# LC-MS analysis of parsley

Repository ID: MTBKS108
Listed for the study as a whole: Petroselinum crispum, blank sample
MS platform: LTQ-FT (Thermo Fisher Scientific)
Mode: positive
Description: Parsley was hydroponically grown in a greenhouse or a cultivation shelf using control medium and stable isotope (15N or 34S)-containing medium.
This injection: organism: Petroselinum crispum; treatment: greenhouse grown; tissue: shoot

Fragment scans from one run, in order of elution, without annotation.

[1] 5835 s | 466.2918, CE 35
{141.0716(12); 167.1305(10); 168.9896(9); 220.7755(11); 282.1728(23); 298.1942(11); 320.3455(16); 323.0421(15); 378.3497(9); 405.4076(14); 406.4856(39); 407.1594(9); 408.2173(25); 421.3402(15); 422.2691(11); 431.3568(10); 447.3925(10); 448.3928(100)}

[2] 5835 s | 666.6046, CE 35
{287.1441(49); 311.3776(20); 353.8151(20); 365.8820(16); 417.2376(20); 438.8642(16); 451.4879(16); 463.5341(27); 493.3030(15); 507.2706(25); 535.1978(33); 549.5051(15); 575.1179(17); 577.2291(22); 580.6959(14); 607.0712(48); 632.5739(17); 649.3214(100)}

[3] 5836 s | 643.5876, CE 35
{223.0460(24); 341.1858(21); 357.1837(23); 367.1593(22); 372.2815(20); 385.0181(20); 461.0677(27); 511.1170(30); 511.8943(22); 513.2914(22); 527.6297(29); 569.2414(26); 583.3293(58); 585.5259(37); 594.4159(22); 607.3478(32); 608.4679(22); 625.3878(100)}

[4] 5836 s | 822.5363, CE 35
{236.0315(36); 335.2367(53); 354.2632(39); 389.2351(23); 431.3486(19); 455.2779(23); 491.4952(19); 511.3239(100); 546.1185(27); 557.5432(28); 604.6061(50); 608.7897(23); 648.4705(26); 659.3298(94); 670.4960(17); 718.3895(20); 778.2311(21); 804.5605(35)}

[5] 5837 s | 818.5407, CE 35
{361.3976(49); 373.4067(35); 463.5453(31); 553.2817(46); 563.3928(51); 583.5901(31); 591.1682(31); 617.3964(60); 657.2048(55); 715.6342(44); 727.5281(48); 745.3908(100); 755.3176(92); 759.2274(86); 759.9242(31); 771.3732(64); 789.3813(32); 801.4973(83)}

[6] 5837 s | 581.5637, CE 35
{309.2360(12); 319.1249(9); 365.3284(9); 375.3486(7); 377.3406(12); 393.4655(8); 421.3609(10); 451.2423(14); 491.3416(16); 507.4016(10); 523.2700(100); 524.3616(49); 535.3024(11); 539.3126(7); 553.5366(7); 563.3768(60); 564.3660(10); 565.2092(21)}

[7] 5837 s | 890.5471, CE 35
{427.3499(31); 440.9948(68); 519.6136(46); 548.2367(34); 613.3968(74); 643.6581(20); 647.6608(21); 676.4650(50); 681.5106(100); 682.5867(27); 709.2141(16); 719.3666(18); 731.3942(14); 817.4818(36); 830.8854(17); 833.7322(28); 845.5951(21); 873.6857(75)}

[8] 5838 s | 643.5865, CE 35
{210.9811(18); 355.1191(18); 371.1649(29); 372.4525(20); 378.2603(17); 381.3409(33); 406.3849(16); 411.3553(30); 427.2579(19); 472.7244(16); 513.3091(18); 555.4434(21); 562.4370(22); 569.3320(25); 585.5855(19); 587.3986(16); 625.1348(100); 625.8102(45)}

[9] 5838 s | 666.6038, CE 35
{282.7375(31); 333.3334(21); 338.1218(22); 439.6782(20); 450.3011(28); 451.1292(100); 467.4651(31); 469.1067(43); 492.6819(26); 514.4504(31); 592.1963(24); 605.4138(31); 606.5370(42); 630.7900(32); 635.4329(30); 637.2724(21); 648.4198(74); 649.4210(41)}

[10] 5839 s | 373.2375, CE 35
{113.0844(12); 120.9371(44); 122.8585(8); 136.8828(15); 151.1466(8); 213.0208(12); 235.0555(7); 237.0356(8); 257.2439(7); 283.2461(28); 285.1342(9); 299.0730(18); 311.1787(10); 337.2716(14); 345.3316(12); 354.3003(61); 355.2642(100); 357.2624(10)}

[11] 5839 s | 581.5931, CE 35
{221.0691(8); 261.2773(8); 318.7866(8); 393.4315(8); 449.2668(10); 463.2393(9); 491.1736(11); 493.2448(11); 507.2701(11); 520.8639(8); 521.4828(14); 523.2600(100); 524.3459(24); 537.5060(8); 563.4283(44); 564.3011(9); 565.2594(24); 566.2947(16)}

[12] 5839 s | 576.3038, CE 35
{175.0567(9); 191.0468(7); 203.0931(16); 248.9453(7); 279.0489(5); 323.0947(11); 350.9603(9); 379.0204(100); 426.8936(5); 468.8198(37); 498.7200(9); 540.2832(5); 541.0220(15); 557.4988(15); 558.4705(8)}

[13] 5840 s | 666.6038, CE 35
{362.3972(11); 388.2800(12); 407.3005(11); 409.2072(15); 451.0378(47); 454.8975(14); 469.2559(11); 474.1613(14); 523.3707(14); 567.4622(12); 578.4363(20); 579.1469(12); 592.4803(19); 609.1503(11); 620.3234(19); 631.3737(58); 648.4016(100); 649.3436(33)}

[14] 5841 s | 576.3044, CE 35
{175.0260(11); 191.0315(6); 202.9601(19); 247.1492(5); 248.8608(6); 278.8754(10); 323.0339(19); 351.1308(12); 366.9692(4); 379.1240(100); 426.9539(4); 468.8910(35); 498.8485(9); 540.2268(10); 540.8903(22); 557.3127(11); 558.4236(14)}

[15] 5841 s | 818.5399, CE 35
{271.0540(26); 349.3149(21); 353.4306(33); 371.3837(26); 385.3784(27); 409.4993(31); 439.5400(49); 447.7623(30); 459.2162(35); 469.4798(21); 487.5209(34); 503.3827(63); 591.1036(29); 699.0799(35); 719.7170(28); 731.3381(30); 761.9777(58); 801.4926(100)}

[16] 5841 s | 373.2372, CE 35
{120.9306(27); 137.1528(8); 138.1628(10); 203.1790(8); 255.2534(13); 259.0713(7); 271.0519(20); 281.0134(16); 285.2623(16); 299.1033(22); 313.1335(6); 315.1915(15); 324.6898(6); 331.6960(9); 343.1201(9); 345.2359(6); 355.4406(100); 357.0547(10)}

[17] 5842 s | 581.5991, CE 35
{221.1921(6); 263.2774(5); 287.1737(9); 293.0706(5); 319.2135(15); 325.1390(5); 335.0530(5); 350.7614(5); 491.3462(19); 493.2306(7); 507.1378(8); 521.3845(19); 523.3373(100); 524.3528(40); 545.0469(6); 563.3088(43); 565.4078(24); 566.3150(8)}

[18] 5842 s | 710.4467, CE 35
{393.3842(28); 481.1476(17); 496.4224(24); 514.5197(83); 532.3934(18); 535.7039(25); 551.7195(19); 565.2668(16); 575.6185(16); 577.2531(38); 598.1202(21); 598.7369(23); 599.6315(100); 651.4261(24); 665.1848(16); 667.1633(36); 675.2509(16); 693.5302(35)}

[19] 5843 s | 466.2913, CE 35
{188.7705(17); 211.0824(11); 283.8932(14); 303.0084(11); 333.1776(14); 336.2865(16); 339.3398(12); 364.1994(31); 376.4558(29); 380.3530(32); 406.4092(50); 408.1834(12); 409.2630(32); 430.8013(14); 438.3102(16); 447.0623(17); 448.3236(100); 448.9473(13)}

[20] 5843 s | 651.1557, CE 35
{271.0953(94); 272.1613(98); 434.0344(6); 519.1548(23); 520.1437(100); 566.1163(8); 633.4943(7)}

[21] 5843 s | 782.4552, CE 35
{235.0255(14); 264.9803(8); 278.7523(14); 323.0257(13); 336.9868(5); 367.1351(5); 411.0741(5); 543.0023(7); 585.1630(100); 674.7117(5); 746.2018(5); 746.9669(6); 763.4543(5); 764.5601(9)}

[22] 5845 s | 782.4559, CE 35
{234.8704(15); 265.0022(5); 279.1252(18); 309.0048(6); 322.9624(19); 367.0625(8); 411.0585(8); 542.9117(8); 584.4813(11); 585.1155(100)}

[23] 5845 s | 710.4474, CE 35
{307.9631(33); 335.0209(19); 421.3560(26); 433.1854(24); 451.3369(20); 458.4692(20); 491.3512(20); 513.4569(63); 514.4662(100); 525.4723(23); 531.5810(18); 532.4433(50); 553.3821(22); 567.5132(25); 598.5671(36); 599.6072(98); 692.8167(56); 693.6260(35)}

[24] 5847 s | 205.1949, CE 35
{80.9115(11); 94.9035(27); 107.0686(8); 108.9601(37); 120.9932(60); 123.0434(14); 135.1079(43); 149.0477(100); 163.1077(14)}

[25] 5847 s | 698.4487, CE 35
{391.3835(5); 501.3862(100); 519.3759(5); 549.6751(4); 624.1382(7); 645.3605(32); 663.3155(7); 680.3610(13)}

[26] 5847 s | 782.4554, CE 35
{235.1654(17); 278.8685(22); 279.9794(10); 308.8483(21); 310.1589(8); 321.0171(10); 322.9902(31); 367.1740(10); 367.9748(21); 410.8923(9); 455.1210(15); 543.1454(11); 585.1260(84); 586.1204(100); 691.3680(11); 695.3253(11); 747.4126(25); 765.4061(32)}

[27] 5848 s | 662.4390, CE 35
{241.2113(9); 520.9113(8); 521.5138(100)}

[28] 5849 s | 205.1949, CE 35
{80.9602(10); 95.0292(28); 107.0600(7); 108.9842(34); 120.9808(54); 123.1189(11); 135.0723(40); 149.0351(100); 163.1985(16)}

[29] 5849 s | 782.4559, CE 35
{234.9437(26); 278.8055(20); 309.0237(11); 323.2166(8); 353.1138(8); 367.1127(22); 367.9598(9); 410.6628(12); 411.4590(11); 455.1576(7); 543.1696(10); 544.1237(11); 585.1735(75); 586.2348(100); 747.0023(7); 747.6330(12); 764.7103(9); 765.6613(7)}

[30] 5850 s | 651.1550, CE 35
{271.0280(80); 272.0851(100); 404.2394(6); 433.1050(5); 434.1481(7); 476.2801(7); 519.2807(21); 520.1368(90); 566.1301(9); 591.6373(4); 633.4809(11); 634.3608(6)}

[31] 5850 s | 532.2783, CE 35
{177.1685(6); 203.2001(10); 223.1768(4); 234.9898(5); 279.1329(4); 291.0233(8); 297.9952(4); 312.2216(5); 334.9155(100); 424.4563(5); 425.1238(36); 445.1191(5); 455.0561(9); 490.2156(4); 496.6864(49); 513.4750(16); 514.6000(11); 515.4778(7)}

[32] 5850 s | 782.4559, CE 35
{235.0077(13); 236.1843(24); 264.9974(17); 279.2003(19); 280.9590(23); 322.9556(22); 324.1379(17); 367.2894(12); 369.1829(10); 411.9357(12); 498.3481(16); 545.2333(20); 585.1581(95); 586.1024(82); 587.1741(100); 748.1620(23); 748.8594(20); 766.1006(22)}

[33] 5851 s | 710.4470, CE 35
{307.2042(21); 350.9047(7); 418.8436(6); 420.8358(8); 421.4701(9); 422.9661(7); 495.2929(12); 513.3867(100); 515.4561(8); 531.3865(38); 551.8237(6); 565.4265(8); 580.1789(6); 597.5815(23); 598.6458(48); 665.2775(9); 674.9489(27); 692.4600(15)}

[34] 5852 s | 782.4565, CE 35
{235.0766(32); 235.8605(12); 263.1271(10); 267.1373(10); 278.8451(28); 280.9460(19); 323.0016(32); 324.0061(10); 324.9988(12); 413.2182(16); 545.3636(19); 584.9954(100); 586.0137(91); 587.1330(94); 602.5089(10); 749.3450(14); 766.3361(29); 766.9666(11)}

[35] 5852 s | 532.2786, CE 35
{246.9576(7); 257.1315(7); 295.0005(5); 307.1154(16); 334.2610(12); 335.1447(100); 353.1918(6); 424.8600(65); 439.4809(7); 454.2228(6); 455.0961(17); 458.2478(11); 475.4073(8); 487.9083(7); 496.3351(12); 496.9381(61); 513.5436(27); 514.5978(32)}

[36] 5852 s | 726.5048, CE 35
{316.9958(11); 318.1774(18); 357.3105(17); 381.3528(10); 415.2714(10); 431.0616(10); 456.3209(12); 471.2823(12); 512.5148(15); 553.2691(10); 597.3920(100); 647.6573(10); 655.4849(16); 668.7139(11); 691.4780(10); 707.8819(29); 708.7121(61); 709.4579(51)}

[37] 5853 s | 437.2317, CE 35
{187.1244(26); 203.0886(21); 271.1714(9); 283.1481(67); 295.1857(14); 303.0815(17); 331.2132(9); 337.1960(41); 349.3450(33); 351.2372(31); 369.1297(100); 375.2719(15); 377.2655(29); 379.3697(22); 381.0494(73); 405.1193(28); 418.4528(33); 419.4312(82)}

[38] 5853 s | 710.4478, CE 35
{281.2058(9); 307.3146(19); 377.3502(7); 494.8765(9); 513.3992(100); 531.1752(39); 597.4280(20); 598.4850(31); 621.7486(9); 622.6512(6); 650.0413(8); 650.6436(6); 657.2819(8); 663.6085(6); 665.6658(7); 675.4859(11); 679.4766(7); 692.5485(32)}

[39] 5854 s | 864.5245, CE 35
{417.3118(11); 506.8194(12); 526.3395(28); 550.5674(9); 586.4335(10); 590.3355(14); 624.6250(17); 625.6074(11); 683.2319(29); 720.6124(15); 730.5082(19); 743.5010(15); 748.5073(11); 759.0972(12); 783.3393(9); 793.5027(10); 804.6909(13); 846.8791(100)}

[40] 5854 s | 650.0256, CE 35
{271.1557(39); 421.3108(20); 435.2167(27); 443.3493(19); 447.3856(17); 449.3134(18); 475.1398(24); 505.4097(22); 509.3974(26); 517.5439(27); 537.3367(22); 561.3363(26); 575.3152(38); 589.4642(62); 603.4604(20); 613.5883(27); 631.3908(100); 632.6310(32)}

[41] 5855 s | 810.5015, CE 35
{247.2397(25); 261.0932(19); 383.9816(27); 429.4413(21); 471.2951(18); 539.1329(21); 560.3377(25); 602.8541(40); 613.1014(33); 629.2759(19); 657.7515(19); 664.5604(20); 712.6475(22); 732.6683(19); 750.8604(19); 756.5057(24); 792.9087(100); 793.9179(39)}

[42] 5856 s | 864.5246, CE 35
{411.3723(16); 493.4062(8); 501.3350(7); 507.4736(7); 569.5117(7); 573.6961(5); 617.0782(7); 636.4145(7); 676.3382(9); 683.1693(45); 699.4199(8); 734.7817(10); 738.4282(11); 743.2963(13); 815.8770(7); 820.6287(10); 846.5524(36); 847.2563(100)}

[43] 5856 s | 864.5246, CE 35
{377.2050(25); 457.3215(15); 484.5858(17); 495.3252(15); 605.7868(17); 621.3478(15); 657.1708(17); 661.6299(25); 667.1790(28); 683.8027(38); 684.4302(40); 735.4141(22); 805.6612(24); 807.6078(41); 822.1201(21); 831.4284(20); 847.6359(100); 848.3275(54)}

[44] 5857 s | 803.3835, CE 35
{333.2909(19); 491.3622(66); 492.4408(94); 493.5267(26); 496.3850(18); 508.7378(24); 519.2366(19); 525.1042(24); 529.0068(14); 551.5730(14); 704.4875(100); 705.6898(41); 743.6801(19); 744.9929(21); 757.2406(15); 767.3232(24); 784.4461(39); 785.6068(51)}

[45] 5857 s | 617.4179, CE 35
{223.0594(10); 245.2242(8); 338.3691(7); 376.2660(10); 393.3583(19); 394.2820(12); 427.4071(7); 470.3730(7); 476.2640(7); 497.4816(10); 538.2574(8); 547.5348(7); 560.4642(11); 561.7994(7); 564.5997(8); 582.6100(17); 600.3185(100); 601.3409(9)}

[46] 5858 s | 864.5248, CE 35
{372.3965(9); 383.3729(7); 505.3452(12); 535.4193(9); 536.1324(16); 640.4669(9); 663.1738(10); 683.4088(19); 684.2051(34); 707.5062(7); 721.1101(11); 743.9536(8); 747.5455(8); 765.4383(7); 791.4807(13); 793.6811(8); 847.0293(16); 848.1575(100)}

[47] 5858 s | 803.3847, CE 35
{339.1722(24); 353.0543(25); 419.1996(26); 448.4252(32); 491.3524(100); 492.4315(60); 493.3323(45); 520.5578(28); 552.3502(75); 641.7712(46); 702.6856(27); 704.4353(56); 705.5089(25); 743.6073(29); 745.6135(46); 769.1630(25); 784.4213(96); 785.6982(26)}

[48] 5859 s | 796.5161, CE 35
{239.2471(56); 480.4224(35); 494.0944(51); 505.4705(67); 540.3289(73); 581.2120(100); 599.1478(83); 609.2157(85); 615.2731(84); 622.3224(48); 634.4564(69); 647.4316(42); 676.1437(31); 705.4820(53); 709.1120(47); 740.4016(47); 760.9867(82); 778.3095(97)}

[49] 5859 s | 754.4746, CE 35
{243.0497(12); 269.2788(13); 275.0650(18); 389.2423(13); 439.5139(15); 475.4038(18); 557.3828(100); 565.2453(13); 574.4072(17); 575.6507(27); 579.5056(13); 591.0541(21); 592.3845(13); 617.5892(17); 694.3712(34); 697.4179(24); 717.3063(13); 736.7838(37)}

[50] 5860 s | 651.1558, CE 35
{271.0401(100); 433.0912(5); 519.0863(56); 565.2454(5)}

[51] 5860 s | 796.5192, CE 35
{228.2154(43); 321.1356(80); 331.2308(81); 501.3940(62); 522.3961(53); 540.4348(72); 577.5086(84); 625.6657(62); 636.3281(57); 645.2955(77); 660.4299(97); 697.8599(86); 722.9476(55); 725.9363(53); 738.3670(51); 743.5091(100); 761.3048(68); 778.5334(89)}

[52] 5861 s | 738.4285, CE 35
{221.1732(10); 235.0977(19); 264.9943(5); 278.9327(24); 322.9622(13); 352.9283(5); 367.0689(15); 497.0199(5); 498.9225(14); 528.7134(4); 541.0891(100); 596.3481(5); 605.8846(6); 703.0537(4); 720.3361(12)}

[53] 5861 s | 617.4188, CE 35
{221.0267(14); 233.2364(9); 328.9874(6); 331.2858(7); 422.7065(7); 431.4035(21); 461.1194(9); 469.2304(7); 529.1859(10); 543.3095(8); 555.6302(6); 557.5400(9); 559.5457(31); 571.0978(7); 581.3998(24); 585.3810(10); 598.8665(10); 599.5609(100)}

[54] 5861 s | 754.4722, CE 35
{297.2539(22); 350.1276(24); 373.2787(23); 464.3378(24); 468.4724(25); 489.5488(33); 521.6346(33); 539.3272(31); 541.0174(35); 557.3858(100); 574.4780(40); 575.4057(40); 679.9596(45); 694.0085(22); 705.0313(29); 708.0654(61); 735.7072(39); 736.9219(67)}

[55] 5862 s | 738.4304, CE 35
{220.9550(5); 235.0145(23); 265.0718(7); 279.0736(17); 309.0295(8); 322.9742(14); 366.9750(12); 498.9957(9); 541.0887(100); 702.6261(8)}

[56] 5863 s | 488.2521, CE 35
{174.9662(7); 203.0159(11); 226.1617(4); 291.0030(78); 320.0439(9); 333.2792(4); 344.3320(6); 356.0924(5); 381.0143(100); 390.0367(4); 396.3406(11); 401.2116(6); 414.4074(6); 429.2841(9); 430.3850(35); 452.8158(13); 470.0167(9); 470.9918(11)}

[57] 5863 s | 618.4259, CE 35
{220.9996(8); 234.2596(9); 237.2521(13); 242.2993(10); 269.1389(15); 283.1533(16); 299.3676(10); 347.2514(11); 393.3464(52); 394.2911(15); 429.9749(11); 432.3072(13); 474.7840(10); 559.9465(11); 560.9681(13); 564.5893(10); 582.5928(12); 600.4707(100)}

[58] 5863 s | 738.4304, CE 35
{222.0414(6); 234.9680(13); 265.0471(7); 266.2058(9); 278.8471(27); 309.0777(7); 322.9431(19); 324.0417(12); 353.7425(7); 367.0098(18); 368.0781(10); 499.0190(17); 541.0930(100); 542.0961(97); 607.3909(6); 702.5318(6); 703.4422(18); 721.6454(11)}

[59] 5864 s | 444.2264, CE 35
{183.1116(33); 207.0687(31); 256.2779(28); 281.0268(33); 300.2971(33); 305.2233(26); 322.2206(30); 331.3676(50); 332.0562(100); 336.8352(59); 346.4021(39); 350.0481(63); 371.0525(45); 386.2454(46); 402.0500(30); 407.8899(34); 424.0355(32); 425.3094(32)}

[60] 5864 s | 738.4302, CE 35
{235.0609(27); 236.0495(10); 263.1819(4); 265.0231(9); 279.0572(24); 280.0786(6); 308.9926(11); 322.8970(9); 323.9855(4); 366.9778(14); 410.8685(4); 498.8176(12); 500.0800(7); 541.1109(100); 542.1599(78); 702.4346(5); 703.4697(16); 721.4244(6)}
